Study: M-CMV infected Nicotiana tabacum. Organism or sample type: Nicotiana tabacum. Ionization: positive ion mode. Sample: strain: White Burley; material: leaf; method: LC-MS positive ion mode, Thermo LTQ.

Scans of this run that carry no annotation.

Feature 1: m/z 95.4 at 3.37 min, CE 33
(66.9 999)

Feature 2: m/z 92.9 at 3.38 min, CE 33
(93.1 999)
(75.0 12)
(64.1 8)

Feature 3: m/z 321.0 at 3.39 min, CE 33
(182.1 999)
(303.1 116)
(164.1 40)

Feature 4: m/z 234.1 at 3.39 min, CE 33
(217.1 999)

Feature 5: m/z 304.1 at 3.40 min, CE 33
(287.0 999)
(286.3 294)
(199.1 226)
(285.4 61)

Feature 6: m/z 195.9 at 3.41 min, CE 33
(163.9 999)
(177.0 282)
(163.2 201)
(178.0 66)
(181.8 42)

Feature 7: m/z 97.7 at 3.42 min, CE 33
(98.0 999)
(68.9 28)
(54.8 15)

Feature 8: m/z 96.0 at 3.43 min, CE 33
(95.9 999)
(95.0 695)

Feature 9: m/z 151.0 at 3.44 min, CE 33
(123.0 999)
(151.1 238)
(124.0 92)

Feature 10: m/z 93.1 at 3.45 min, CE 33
(92.9 999)
(60.8 22)
(73.9 8)

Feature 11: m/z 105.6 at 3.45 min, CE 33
(105.9 999)
(88.0 76)
(88.9 24)
(72.9 24)
(60.0 22)
(86.9 19)

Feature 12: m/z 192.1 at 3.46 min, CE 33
(175.0 999)

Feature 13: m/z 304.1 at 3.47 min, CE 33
(286.8 999)
(199.1 164)
(285.2 70)

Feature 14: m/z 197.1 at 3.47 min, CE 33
(179.1 999)
(135.0 537)
(163.7 343)
(161.1 107)
(164.9 47)

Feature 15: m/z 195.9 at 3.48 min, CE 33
(163.9 999)
(163.3 247)
(181.6 55)

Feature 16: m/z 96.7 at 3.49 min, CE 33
(95.8 999)
(96.9 920)

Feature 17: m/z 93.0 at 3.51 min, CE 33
(92.9 999)
(60.9 19)
(75.0 10)
(91.0 6)

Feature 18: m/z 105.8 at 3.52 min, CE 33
(105.9 999)
(88.0 70)
(72.8 34)
(87.1 20)
(88.9 19)
(60.0 11)
(77.0 10)

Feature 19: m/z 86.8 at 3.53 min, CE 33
(86.8 999)
(69.0 10)

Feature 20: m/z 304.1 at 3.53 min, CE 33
(287.0 999)
(286.3 260)
(199.2 234)
(285.4 97)

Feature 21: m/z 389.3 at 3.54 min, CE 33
(313.3 999)
(371.4 758)
(325.4 431)
(372.2 366)
(314.2 290)
(326.4 225)
(343.2 162)
(344.3 93)
(370.5 78)
(312.2 65)

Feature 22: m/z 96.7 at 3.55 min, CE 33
(97.0 999)
(68.8 15)
(54.9 6)

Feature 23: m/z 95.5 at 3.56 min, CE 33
(95.8 999)
(94.8 844)

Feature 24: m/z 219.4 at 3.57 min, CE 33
(200.2 999)
(106.0 197)
(87.9 193)
(102.0 165)
(201.3 128)
(174.1 57)
(69.9 46)

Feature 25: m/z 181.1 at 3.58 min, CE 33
(134.0 999)
(133.2 719)
(135.1 350)

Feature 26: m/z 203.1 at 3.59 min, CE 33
(159.0 999)
(160.2 306)
(185.0 239)
(183.2 59)
(157.9 51)

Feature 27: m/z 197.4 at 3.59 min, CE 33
(164.1 999)
(181.0 747)
(162.9 637)
(165.1 586)
(179.0 514)
(180.1 448)
(168.3 221)
(166.0 198)
(99.9 180)
(152.1 133)
(167.7 110)
(135.4 106)
(178.0 69)
(136.1 52)

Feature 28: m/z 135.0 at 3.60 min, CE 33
(134.9 999)
(89.0 20)

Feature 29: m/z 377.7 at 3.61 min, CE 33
(359.4 999)
(358.5 588)
(333.4 502)
(360.3 466)
(314.3 286)
(345.4 284)
(342.2 235)
(247.1 221)
(344.5 201)
(313.1 200)
(346.3 198)
(341.1 183)
(331.3 146)
(300.7 137)
(332.3 133)
(351.2 130)
(343.3 129)
(319.3 125)

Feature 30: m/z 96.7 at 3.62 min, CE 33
(96.8 999)
(54.9 6)

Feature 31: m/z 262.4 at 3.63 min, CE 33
(200.2 999)
(201.3 128)
(244.2 117)

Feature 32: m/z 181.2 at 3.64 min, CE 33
(134.0 999)
(133.0 553)
(134.9 280)

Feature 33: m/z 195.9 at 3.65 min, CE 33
(164.0 999)
(163.1 346)
(178.1 60)
(177.1 58)

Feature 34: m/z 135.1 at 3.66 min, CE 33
(135.0 999)
(88.9 203)

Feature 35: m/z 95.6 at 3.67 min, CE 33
(95.9 999)
(95.0 871)

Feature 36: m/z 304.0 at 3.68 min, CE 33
(287.0 999)
(286.4 268)
(199.0 236)
(285.2 65)

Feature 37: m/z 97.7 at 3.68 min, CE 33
(98.0 999)
(69.0 36)
(54.8 23)

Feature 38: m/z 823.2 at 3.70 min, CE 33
(661.1 999)
(643.5 457)
(629.5 162)
(659.3 116)
(805.5 77)

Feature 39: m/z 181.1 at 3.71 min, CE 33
(134.0 999)
(132.9 621)
(135.0 243)
(162.9 121)
(132.1 58)
(161.9 47)

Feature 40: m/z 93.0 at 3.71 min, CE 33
(92.8 999)
(60.9 30)
(75.0 13)
(74.0 12)
(63.9 8)
(60.0 3)

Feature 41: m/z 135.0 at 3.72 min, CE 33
(135.1 999)
(88.9 469)
(106.9 19)

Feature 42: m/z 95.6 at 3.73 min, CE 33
(95.9 999)
(94.8 703)

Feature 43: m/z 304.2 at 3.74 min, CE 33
(286.9 999)
(200.1 272)
(199.1 199)
(286.3 157)
(285.4 63)
(218.2 59)
(257.0 44)
(258.3 42)

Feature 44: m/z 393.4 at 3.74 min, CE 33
(261.1 999)
(203.0 660)
(148.9 642)
(185.1 440)
(231.2 309)
(273.3 302)
(375.3 273)
(150.0 240)
(201.1 215)
(280.1 207)
(333.3 185)
(262.1 177)
(279.1 167)
(233.2 159)
(213.1 131)
(214.1 124)
(168.0 123)
(361.3 120)

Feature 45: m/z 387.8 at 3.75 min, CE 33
(369.2 999)
(370.2 993)
(355.1 945)
(371.4 838)
(213.2 643)
(356.0 575)
(214.2 424)
(329.4 393)
(351.6 388)
(341.3 361)
(327.1 357)
(373.5 255)
(342.5 240)
(296.4 228)
(368.3 199)
(335.2 184)
(314.1 184)
(367.0 182)

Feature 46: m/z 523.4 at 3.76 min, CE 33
(329.3 999)
(504.4 362)
(505.4 285)
(330.3 280)
(503.4 131)
(192.1 127)
(506.4 82)
(331.3 75)
(193.0 68)

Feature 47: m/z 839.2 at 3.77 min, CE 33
(821.3 999)
(659.2 410)
(820.7 133)
(789.3 96)
(802.5 53)
(627.4 46)
(788.6 42)
(803.5 41)
(677.4 41)

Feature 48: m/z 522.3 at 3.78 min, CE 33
(329.3 999)
(504.4 432)
(503.4 224)
(505.5 207)
(330.3 174)
(192.2 148)
(328.4 130)
(331.3 68)
(227.2 44)
(313.3 43)
(458.4 41)

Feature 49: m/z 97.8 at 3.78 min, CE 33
(97.9 999)
(69.0 29)
(54.7 21)

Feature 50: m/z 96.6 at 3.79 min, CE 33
(95.9 999)
(96.9 835)

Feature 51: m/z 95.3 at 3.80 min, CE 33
(93.9 999)
(95.0 846)

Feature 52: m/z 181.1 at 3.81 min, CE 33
(134.0 999)
(133.1 652)
(135.0 242)
(163.1 177)
(132.1 66)
(162.0 46)

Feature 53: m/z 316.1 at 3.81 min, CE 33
(299.0 999)
(271.2 86)

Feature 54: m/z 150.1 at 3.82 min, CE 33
(150.0 999)
(132.0 224)
(131.0 188)
(122.9 94)
(121.9 48)
(133.1 34)
(130.0 19)
(148.0 17)

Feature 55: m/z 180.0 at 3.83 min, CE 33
(162.9 999)
(132.9 196)
(134.0 91)
(132.0 58)

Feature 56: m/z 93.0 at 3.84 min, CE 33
(92.9 999)
(60.8 32)
(72.0 5)

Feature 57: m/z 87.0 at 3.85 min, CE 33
(87.0 999)
(69.0 10)

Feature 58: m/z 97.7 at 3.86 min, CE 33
(97.9 999)
(69.0 33)
(54.8 18)
(70.0 5)

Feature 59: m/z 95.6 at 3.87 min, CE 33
(95.9 999)
(94.9 683)

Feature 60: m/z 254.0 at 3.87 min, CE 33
(236.9 999)

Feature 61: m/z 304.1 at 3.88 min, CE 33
(286.9 999)
(199.1 179)
(285.3 63)

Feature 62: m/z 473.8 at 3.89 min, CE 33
(393.3 999)
(457.4 834)
(454.4 527)
(412.4 492)
(413.5 433)
(455.3 393)
(231.0 387)
(375.2 386)
(458.5 271)
(456.3 254)
(264.8 205)
(392.5 204)
(374.6 204)
(427.1 149)
(185.1 144)
(282.9 143)
(441.4 141)
(301.1 135)

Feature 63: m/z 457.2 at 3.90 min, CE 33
(439.2 999)
(191.2 483)
(421.1 263)
(209.1 182)
(133.1 69)
(403.2 56)

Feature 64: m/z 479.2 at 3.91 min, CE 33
(435.4 999)
(436.4 205)
(289.1 129)
(393.4 92)

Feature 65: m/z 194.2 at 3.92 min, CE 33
(166.0 999)
(167.0 152)

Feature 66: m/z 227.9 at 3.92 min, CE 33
(210.9 999)

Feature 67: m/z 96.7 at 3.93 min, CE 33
(97.0 999)
(68.9 12)

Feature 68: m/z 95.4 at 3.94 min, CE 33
(95.9 999)
(94.9 836)

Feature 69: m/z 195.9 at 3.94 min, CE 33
(164.0 999)
(163.2 294)
(181.6 60)
(178.0 58)
(167.1 52)
(177.0 44)

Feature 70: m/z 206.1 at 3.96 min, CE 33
(188.9 999)

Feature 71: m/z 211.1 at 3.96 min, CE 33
(148.9 999)
(193.1 527)
(178.0 517)
(192.4 252)
(194.1 171)
(178.9 136)
(175.0 79)
(150.1 53)
(165.0 53)
(151.1 49)
(164.1 49)
(105.1 47)
(123.1 45)

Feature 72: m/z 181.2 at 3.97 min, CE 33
(133.9 999)
(133.0 629)
(163.1 267)
(135.0 247)
(149.0 42)

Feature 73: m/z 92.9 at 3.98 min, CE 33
(93.0 999)
(60.7 12)
(63.9 9)
(73.0 5)

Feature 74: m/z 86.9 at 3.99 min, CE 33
(87.0 999)
(85.9 674)
